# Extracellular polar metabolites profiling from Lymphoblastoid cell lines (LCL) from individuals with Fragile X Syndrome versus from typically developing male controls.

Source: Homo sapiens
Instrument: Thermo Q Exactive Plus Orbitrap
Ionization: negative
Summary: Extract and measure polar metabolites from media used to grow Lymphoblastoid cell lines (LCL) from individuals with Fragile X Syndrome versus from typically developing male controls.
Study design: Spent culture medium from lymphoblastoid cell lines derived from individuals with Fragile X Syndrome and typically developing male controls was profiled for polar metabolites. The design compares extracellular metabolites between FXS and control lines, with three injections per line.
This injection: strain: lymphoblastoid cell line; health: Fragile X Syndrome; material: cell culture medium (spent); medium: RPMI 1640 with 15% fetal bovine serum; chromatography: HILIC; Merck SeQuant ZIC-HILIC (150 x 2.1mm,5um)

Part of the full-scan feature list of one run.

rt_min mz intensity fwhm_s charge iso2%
14.98 230.104 5.6e4 5 - -
14.98 232.084 5.6e4 4 - -
14.98 177.041 5.1e4 15 - -
14.98 229.084 5.0e4 12 - -
14.98 203.057 4.9e4 42 - -
14.98 135.066 4.8e4 37 - -
14.98 165.077 4.5e4 32 - -
14.98 149.035 4.4e4 9 - -
14.98 143.035 4.3e4 6 - -
14.98 123.030 4.3e4 10 - -
14.98 162.030 4.2e4 34 - -
15.01 94.992 2.4e5 111 - -
15.01 126.030 4.4e4 51 - -
15.03 129.091 2.3e5 53 - -
15.13 121.028 3.2e5 22 - -
15.13 114.933 2.1e5 119 - -
15.20 204.088 6.4e4 64 - -
15.20 137.046 5.7e4 13 - -
15.20 165.077 5.1e4 22 - -
15.20 172.051 5.1e4 22 - -
15.20 151.061 4.7e4 13 - -
15.20 176.057 4.7e4 56 - -
15.25 91.029 3.2e5 4 1 -
15.35 190.061 5.7e4 6 - -
15.35 177.041 4.5e4 16 - -
15.37 151.061 4.7e4 7 - -
15.37 126.030 4.6e4 7 - -
15.47 134.894 2.7e5 25 - -
15.49 115.039 2.4e5 157 - -
15.49 161.913 8.3e4 113 - -
15.62 96.976 1.3e5 18 - -
15.62 218.068 4.4e4 15 - -
15.64 117.020 6.4e4 15 - -
15.64 176.057 4.9e4 19 - -
15.64 176.082 4.9e4 20 - -
15.64 107.036 4.3e4 10 - -
15.66 142.040 5.2e4 25 - -
15.69 118.040 3.0e5 47 - -
15.69 94.992 2.9e5 48 - -
15.69 115.075 2.7e5 129 1 -
15.69 91.021 2.7e5 143 - -
15.69 162.030 5.1e4 26 - -
15.69 217.073 4.8e4 15 - -
15.71 135.067 5.0e4 13 - -
15.76 121.028 3.5e5 42 - -
15.79 98.023 4.0e5 9 - -
15.79 132.019 5.3e4 19 - -
15.81 91.029 3.5e5 6 - -
15.88 143.107 3.6e5 59 - -
16.01 137.046 4.7e4 47 - -
16.01 151.061 4.5e4 47 - -
16.03 91.029 4.1e5 13 - -
16.03 134.035 3.5e5 35 - -
16.03 147.030 8.4e4 10 - -
16.03 161.082 6.5e4 9 - -
16.03 89.013 6.3e4 10 - -
16.03 255.100 6.3e4 3 - -
16.03 177.041 5.8e4 16 - -
16.03 172.051 5.5e4 16 - -
16.03 217.073 5.4e4 16 - -
16.03 219.088 5.2e4 18 - -
16.03 169.051 5.0e4 20 - -
16.03 203.057 5.0e4 19 - -
16.03 170.046 4.6e4 10 - -
16.03 155.035 4.2e4 9 - -
16.05 91.021 2.8e5 25 - -
16.05 199.062 6.0e4 15 - -
16.13 96.976 1.3e5 23 - -
16.18 143.107 3.5e5 9 - -
16.20 94.003 8.0e4 23 - -
16.23 94.992 3.2e5 25 - -
16.25 147.030 5.6e4 7 - -
16.27 121.028 3.8e5 9 - -
16.30 129.091 2.5e5 48 - -
16.40 91.029 3.5e5 10 - -
16.45 121.028 3.5e5 7 - -
16.45 94.992 3.1e5 9 - -
